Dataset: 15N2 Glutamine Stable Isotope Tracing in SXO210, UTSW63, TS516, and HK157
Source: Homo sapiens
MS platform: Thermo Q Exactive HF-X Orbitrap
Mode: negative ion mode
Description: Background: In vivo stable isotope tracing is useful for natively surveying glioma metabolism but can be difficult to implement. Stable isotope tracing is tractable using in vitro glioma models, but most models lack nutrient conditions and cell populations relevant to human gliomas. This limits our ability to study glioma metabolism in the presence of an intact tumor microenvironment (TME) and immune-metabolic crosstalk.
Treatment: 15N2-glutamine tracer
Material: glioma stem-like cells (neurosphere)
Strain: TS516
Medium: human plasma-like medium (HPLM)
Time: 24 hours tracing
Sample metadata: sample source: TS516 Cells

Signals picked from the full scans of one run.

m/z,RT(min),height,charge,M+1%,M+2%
155.947,10.73,6.2e4,-,-,-
216.036,10.73,5.4e4,-,-,-
235.953,10.75,1.2e5,-,-,-
178.972,10.75,1.1e5,-,-,-
463.999,10.75,4.7e4,-,-,-
99.009,10.77,5.3e4,-,-,-
136.999,10.79,4.3e5,-,-,-
116.972,10.79,1.7e5,-,-,-
286.912,10.79,1.3e5,-,-,-
254.961,10.79,8.4e4,-,-,-
214.969,10.79,4.7e4,-,-,-
310.902,10.81,4.5e4,-,-,-
156.991,10.83,7.3e5,-,-,-
154.947,10.83,6.4e5,-,-,-
220.887,10.83,1.2e5,-,-,-
158.989,10.83,7.0e4,-,-,-
483.957,10.83,5.5e4,-,-,-
482.961,10.85,1.2e5,-,-,-
232.924,10.87,4.1e5,-,-,-
181.009,10.87,2.8e5,-,-,-
232.979,10.87,2.2e5,-,-,-
258.921,10.87,2.0e5,-,-,-
233.924,10.87,7.8e4,-,-,-
290.967,10.87,6.9e4,-,-,-
288.909,10.87,6.9e4,-,-,-
156.944,10.87,4.9e4,-,-,-
298.931,10.89,7.1e4,-,-,-
99.006,10.94,4.9e5,-,-,-
204.970,10.94,1.4e5,-,-,-
273.010,10.98,5.4e4,-,-,-
310.965,10.98,4.5e4,-,-,-
154.965,11.00,4.9e5,-,-,-
294.993,11.00,1.8e5,-,-,-
71.014,11.00,7.6e4,-,-,-
302.890,11.00,7.0e4,-,-,-
310.978,11.00,6.8e4,-,-,-
293.997,11.00,5.5e4,-,-,-
168.999,11.00,4.6e4,-,-,-
332.960,11.00,4.4e4,-,-,-
111.009,11.02,8.8e5,1,5,-
190.971,11.02,1.5e5,-,-,-
191.067,11.02,1.0e5,-,-,-
213.002,11.02,7.7e4,-,-,-
295.004,11.02,6.9e4,-,-,-
173.009,11.04,4.9e5,1,9,-
129.019,11.04,2.9e5,-,-,-
85.029,11.04,1.8e5,-,-,-
176.983,11.04,4.4e4,-,-,-
384.893,11.06,4.8e4,-,-,-
166.054,11.10,2.5e5,-,-,-
246.981,11.10,1.9e5,-,-,-
191.023,11.10,9.9e4,-,-,-
180.952,11.10,6.4e4,-,-,-
116.959,11.10,5.8e4,-,-,-
168.031,11.10,4.4e4,-,-,-
286.973,11.12,7.9e4,-,-,-
156.991,11.14,7.4e5,-,-,-
154.947,11.14,5.0e5,-,-,-
422.087,11.14,1.2e5,-,-,-
316.847,11.20,1.1e5,-,-,-
114.980,11.20,9.5e4,-,-,-
317.848,11.20,5.7e4,-,-,-
175.024,11.20,4.9e4,-,-,-
234.872,11.22,9.2e5,-,-,-
238.870,11.22,9.2e5,-,-,-
237.871,11.22,9.0e5,-,-,-
239.871,11.22,5.1e5,-,-,-
236.870,11.22,5.1e5,-,-,-
160.892,11.22,2.5e5,-,-,-
159.894,11.22,2.4e5,-,-,-
156.894,11.22,1.7e5,-,-,-
315.848,11.22,1.4e5,-,-,-
164.895,11.22,1.4e5,-,-,-
161.894,11.22,1.3e5,-,-,-
158.893,11.22,1.2e5,-,-,-
312.849,11.22,1.1e5,-,-,-
314.847,11.22,7.2e4,-,-,-
242.872,11.24,4.7e5,-,-,-
162.893,11.24,3.4e5,-,-,-
320.850,11.24,6.4e4,-,-,-
318.848,11.26,1.6e5,-,-,-
241.870,11.26,4.9e4,-,-,-
119.011,11.26,4.8e4,-,-,-
356.897,11.32,4.9e4,-,-,-
362.906,11.32,4.4e4,-,-,-
96.977,11.34,5.2e4,-,-,-
366.986,11.34,4.6e4,-,-,-
318.921,11.35,6.7e4,-,-,-
224.845,11.35,5.9e4,-,-,-
351.012,11.37,9.0e4,-,-,-
302.947,11.41,9.6e4,-,-,-
158.970,11.41,9.0e4,-,-,-
384.951,11.41,4.6e4,-,-,-
328.058,11.41,4.5e4,-,-,-
236.918,11.43,9.9e4,-,-,-
137.996,11.45,7.4e4,-,-,-
161.959,11.47,2.6e5,-,-,-
188.970,11.47,1.8e5,-,-,-
230.529,11.47,7.8e4,-,-,-
462.066,11.47,7.5e4,-,-,-
368.919,11.47,6.0e4,-,-,-
242.051,11.47,4.7e4,-,-,-
116.952,11.49,6.0e4,-,-,-
72.993,11.51,1.7e5,-,-,-
204.913,11.53,9.3e4,-,-,-
116.983,11.55,1.0e5,-,-,-
313.931,11.55,6.7e4,-,-,-
194.900,11.55,4.7e4,-,-,-
521.983,11.57,5.0e4,-,-,-
194.854,11.59,7.6e4,-,-,-
403.991,11.59,5.7e4,-,-,-
137.003,11.61,5.1e5,-,-,-
616.982,11.61,6.1e4,-,-,-
327.181,11.61,5.4e4,-,-,-
580.023,11.63,2.1e5,1,34,-
402.994,11.63,1.3e5,-,-,-
601.009,11.63,1.3e5,-,-,-
116.952,11.63,8.6e4,-,-,-
579.027,11.65,5.6e5,-,-,-
170.942,11.65,4.5e4,-,-,-
289.009,11.67,9.7e4,2,36,-
638.965,11.67,7.2e4,1,44,-
622.990,11.67,6.5e4,-,-,-
89.014,11.67,4.5e4,-,-,-
203.021,11.69,2.3e5,-,-,-
230.032,11.71,4.9e4,-,-,-
116.025,11.73,1.7e5,-,-,-
338.988,11.73,1.0e5,-,-,-
213.005,11.73,6.9e4,-,-,-
194.911,11.73,4.6e4,-,-,-
159.031,11.75,4.7e4,-,-,-
137.003,11.78,5.9e5,-,-,-
134.047,11.78,7.8e4,-,-,-
131.082,11.80,2.0e5,-,-,-
94.993,11.80,2.0e5,-,-,-
286.916,11.80,7.7e4,-,-,-
119.059,11.82,5.3e4,-,-,-
178.972,11.86,8.3e4,-,-,-
213.085,11.86,8.1e4,-,-,-
141.047,11.86,4.7e4,-,-,-
278.928,11.88,7.3e4,-,-,-
101.024,11.90,2.5e5,-,-,-
116.906,11.90,4.7e4,-,-,-
116.925,11.92,4.8e4,-,-,-
485.198,11.96,3.3e5,1,22,-
137.003,12.00,6.3e5,-,-,-
220.944,12.00,2.0e5,-,-,-
263.012,12.00,4.8e4,-,-,-
165.019,12.02,7.8e5,-,-,-
360.932,12.02,6.0e4,-,-,-
87.045,12.04,5.1e5,-,-,-
142.020,12.08,1.3e5,-,-,-
330.033,12.08,5.6e4,-,-,-
174.992,12.08,5.3e4,-,-,-
176.010,12.10,2.1e5,-,-,-
194.955,12.10,1.5e5,-,-,-
116.951,12.12,1.7e5,-,-,-
328.984,12.12,7.6e4,-,-,-
217.003,12.12,6.8e4,-,-,-
116.905,12.16,1.8e5,-,-,-
194.855,12.16,1.4e5,-,-,-
76.970,12.17,1.2e5,-,-,-
344.958,12.17,1.1e5,-,-,-
274.880,12.21,1.6e5,-,-,-
323.146,12.23,5.1e4,-,-,-
168.949,12.23,4.8e4,-,-,-
192.911,12.25,6.3e5,-,-,-
350.860,12.25,2.7e5,-,-,-
176.895,12.25,1.1e5,-,-,-
137.003,12.27,8.0e5,-,-,-
118.927,12.27,3.3e5,-,-,-
136.891,12.27,2.0e5,-,-,-
194.956,12.27,1.8e5,-,-,-
270.888,12.27,1.4e5,-,-,-
216.853,12.27,1.2e5,-,-,-
194.911,12.27,9.1e4,-,-,-
138.910,12.27,6.7e4,-,-,-
169.030,12.27,6.5e4,-,-,-
274.887,12.27,5.7e4,-,-,-
220.913,12.27,5.4e4,-,-,-
115.920,12.27,5.1e4,-,-,-
294.831,12.27,4.6e4,-,-,-
114.934,12.29,7.0e5,-,-,-
134.894,12.29,6.6e5,-,-,-
278.981,12.29,1.6e5,-,-,-
99.926,12.29,1.3e5,-,-,-
135.894,12.29,7.1e4,-,-,-
236.887,12.29,6.6e4,-,-,-
116.904,12.31,2.2e5,-,-,-
196.904,12.31,1.9e5,-,-,-
194.854,12.31,1.5e5,1,19,-
116.926,12.31,8.2e4,-,-,-
316.890,12.31,7.6e4,1,33,-
144.975,12.31,6.1e4,-,-,-
168.985,12.31,5.6e4,-,-,-
351.860,12.33,6.4e4,-,-,-
290.893,12.33,4.6e4,-,-,-
194.855,12.35,1.7e5,-,-,-
194.954,12.35,9.4e4,-,-,-
224.845,12.35,7.1e4,-,-,-
119.010,12.35,4.9e4,-,-,-
137.003,12.37,8.4e5,-,-,-
273.883,12.37,4.3e5,-,-,-
116.905,12.37,2.2e5,-,-,-
194.912,12.37,7.3e4,-,-,-
116.932,12.39,5.6e4,-,-,-
194.956,12.41,1.4e5,-,-,-
143.991,12.41,4.9e4,-,-,-
116.931,12.43,7.4e4,-,-,-
114.934,12.45,4.6e5,-,-,-
194.901,12.45,8.2e4,-,-,-
112.937,12.47,3.0e5,-,-,-
132.923,12.56,7.9e4,-,-,-
305.023,12.56,4.8e4,-,-,-
408.891,12.58,5.2e4,-,-,-
224.845,12.64,6.4e4,-,-,-
99.009,12.66,4.9e4,-,-,-
194.900,12.72,4.8e4,-,-,-
117.009,12.74,6.4e4,-,-,-
194.957,12.76,7.7e4,-,-,-
116.952,12.76,6.6e4,-,-,-
204.005,12.80,4.0e5,1,9,-
294.993,12.80,5.3e4,-,-,-
194.900,12.80,4.8e4,-,-,-
342.044,12.82,6.0e5,1,11,-
303.048,12.82,3.3e5,1,14,-
160.015,12.82,2.8e5,-,-,-
111.009,12.82,2.6e5,-,-,-
408.899,12.82,1.8e5,-,-,-
380.000,12.82,1.8e5,-,-,-
159.527,12.82,1.2e5,-,-,-
419.987,12.82,7.0e4,-,-,-
216.051,12.82,7.0e4,-,-,-
483.985,12.82,5.2e4,-,-,-
461.990,12.82,5.1e4,-,-,-
240.051,12.84,7.7e5,1,9,-
110.024,12.84,5.5e5,1,6,-
321.059,12.84,5.5e5,1,9,-
358.018,12.84,2.4e5,1,12,-
364.026,12.84,1.6e5,-,-,-
241.048,12.84,1.2e5,-,-,-
284.041,12.84,1.1e5,-,-,-
401.982,12.84,1.0e5,-,-,-
196.061,12.84,8.1e4,-,-,-
132.030,12.84,6.7e4,-,-,-
440.008,12.84,6.7e4,-,-,-
386.008,12.84,6.5e4,-,-,-
361.007,12.84,5.2e4,-,-,-
417.956,12.84,4.8e4,-,-,-
343.994,12.86,1.9e5,-,-,-
343.041,12.86,1.2e5,-,-,-
111.022,12.86,6.4e4,-,-,-
142.996,12.86,6.2e4,-,-,-
194.909,12.88,1.4e5,-,-,-
142.929,12.88,1.3e5,-,-,-
76.970,12.88,1.2e5,-,-,-
332.956,12.92,4.6e4,-,-,-
145.098,12.93,7.0e5,1,7,-
325.161,12.93,6.7e4,-,-,-
510.875,12.93,5.4e4,-,-,-
203.057,12.95,5.4e4,-,-,-
227.101,12.97,2.5e5,-,-,-
110.940,12.99,1.2e5,-,-,-
227.912,12.99,5.8e4,-,-,-
196.976,12.99,4.9e4,-,-,-
136.943,13.01,2.1e5,-,-,-
212.021,13.03,9.1e5,-,-,-
288.909,13.13,5.4e4,-,-,-
178.972,13.13,5.3e4,-,-,-
99.008,13.15,4.9e4,-,-,-
141.048,13.17,4.9e4,-,-,-
99.006,13.19,4.9e5,-,-,-
490.840,13.19,7.1e4,-,-,-
412.862,13.27,5.7e4,-,-,-
452.884,13.36,4.4e4,-,-,-
209.934,13.42,5.1e4,-,-,-
170.997,13.44,5.1e4,-,-,-
242.051,13.46,5.0e4,-,-,-
173.104,13.48,8.5e5,-,-,-
131.082,13.48,1.9e5,-,-,-
119.037,13.48,5.1e4,-,-,-
329.924,13.50,1.8e5,-,-,-
232.937,13.50,1.3e5,-,-,-
352.925,13.50,1.2e5,-,-,-
231.063,13.50,4.8e4,-,-,-
212.021,13.52,8.8e5,-,-,-
119.059,13.52,5.0e4,-,-,-
174.107,13.54,6.0e4,-,-,-
396.888,13.54,5.9e4,-,-,-
178.972,13.54,5.9e4,-,-,-
310.914,13.56,2.6e5,-,-,-
255.107,13.56,1.9e5,-,-,-
165.019,13.62,9.2e5,-,-,-
238.891,13.62,1.6e5,-,-,-
286.912,13.64,9.6e4,-,-,-
165.019,13.69,8.6e5,-,-,-
120.972,13.69,5.8e4,-,-,-
371.880,13.69,5.2e4,-,-,-
212.021,13.73,8.8e5,-,-,-
388.891,13.73,2.6e5,1,26,-
235.953,13.73,1.4e5,-,-,-
474.866,13.73,1.0e5,-,-,-
313.931,13.73,7.0e4,-,-,-
134.046,13.73,5.9e4,-,-,-
137.940,13.75,1.4e5,-,-,-
494.865,13.75,5.2e4,-,-,-
370.935,13.77,7.5e4,-,-,-
99.006,13.83,5.0e5,-,-,-
392.917,13.83,1.1e5,-,-,-
327.181,13.83,5.4e4,-,-,-
178.972,13.83,5.1e4,-,-,-
332.950,13.83,4.7e4,-,-,-
87.045,13.85,5.2e5,-,-,-
128.010,13.85,1.2e5,-,-,-
534.887,13.85,4.6e4,-,-,-
165.019,13.89,9.1e5,-,-,-
370.881,13.89,2.2e5,-,-,-
572.843,13.89,8.5e4,1,29,-
194.910,13.89,6.0e4,-,-,-
208.934,13.91,4.7e5,-,-,-
210.931,13.91,2.0e5,-,-,-
168.949,13.97,5.3e4,-,-,-
194.909,13.97,4.7e4,-,-,-
438.899,13.99,6.9e4,-,-,-
292.904,14.01,5.8e4,-,-,-
169.030,14.01,5.7e4,-,-,-
311.914,14.01,4.9e4,-,-,-
390.888,14.01,4.4e4,-,-,-
165.019,14.03,9.1e5,-,-,-
250.947,14.03,5.5e5,-,-,-
216.036,14.03,5.1e4,-,-,-
234.921,14.08,4.5e4,-,-,-
141.019,14.10,5.1e4,-,-,-
196.970,14.14,1.2e5,-,-,-
140.985,14.14,5.4e4,-,-,-
154.959,14.16,2.1e5,-,-,-
434.928,14.20,6.3e4,-,-,-
251.947,14.22,6.2e4,-,-,-
566.840,14.22,4.6e4,-,-,-
119.011,14.22,4.5e4,-,-,-
274.947,14.24,6.5e4,-,-,-
124.040,14.26,8.6e4,-,-,-
122.024,14.26,8.0e4,-,-,-
292.958,14.28,2.3e5,-,-,-
299.002,14.28,6.6e4,-,-,-
101.024,14.30,2.8e5,-,-,-
128.010,14.30,1.2e5,-,-,-
172.970,14.32,3.7e5,-,-,-
212.021,14.34,7.5e5,-,-,-
201.025,14.34,1.3e5,-,-,-
484.879,14.36,8.3e4,-,-,-
224.844,14.36,5.7e4,-,-,-
223.020,14.38,9.2e4,-,-,-
208.065,14.40,8.3e4,-,-,-
238.993,14.40,5.0e4,-,-,-
448.871,14.40,4.6e4,-,-,-
214.981,14.42,4.2e5,-,-,-
256.991,14.42,3.5e5,1,5,6
407.901,14.42,2.5e5,-,-,-
330.921,14.42,1.4e5,-,-,-
454.873,14.42,5.1e4,-,-,-
165.019,14.43,8.8e5,-,-,-
556.869,14.43,7.0e4,-,-,-
263.035,14.45,6.2e4,-,-,-
550.861,14.45,5.2e4,-,-,-
470.894,14.47,8.4e4,-,-,-
196.903,14.47,5.3e4,-,-,-
94.993,14.49,5.3e5,-,-,-
76.970,14.49,1.1e5,-,-,-
430.860,14.49,7.5e4,-,-,-
410.928,14.49,6.6e4,-,-,-
87.045,14.56,6.7e4,-,-,-
234.981,14.60,5.8e5,-,-,-
385.108,14.68,3.6e5,1,8,-
168.983,14.68,2.2e5,-,-,-
169.002,14.68,9.1e4,-,-,-
385.015,14.68,6.5e4,-,-,-
169.029,14.70,6.3e5,1,3,-
168.985,14.70,5.6e5,-,-,-
168.984,14.70,3.7e5,-,-,-
168.947,14.70,2.2e5,-,-,-
384.930,14.70,6.6e4,-,-,-
168.977,14.72,1.1e5,-,-,-
84.009,14.72,6.1e4,-,-,-
83.025,14.72,6.0e4,-,-,-
169.030,14.74,4.7e5,1,4,-
76.988,14.74,3.7e5,-,-,-
80.917,14.74,8.0e4,-,-,-
224.841,14.74,6.0e4,-,-,-
384.959,14.76,4.0e5,-,-,-
169.001,14.76,1.3e5,-,-,-
384.949,14.76,5.6e4,-,-,-
73.017,14.78,7.8e4,-,-,-
196.059,14.80,5.0e5,1,5,8
384.956,14.80,4.1e5,-,-,-
237.080,14.80,1.9e5,-,-,-
196.984,14.80,1.8e5,-,-,-
75.009,14.80,1.5e5,-,-,-
270.078,14.80,9.6e4,-,-,-
334.974,14.80,8.5e4,-,-,-
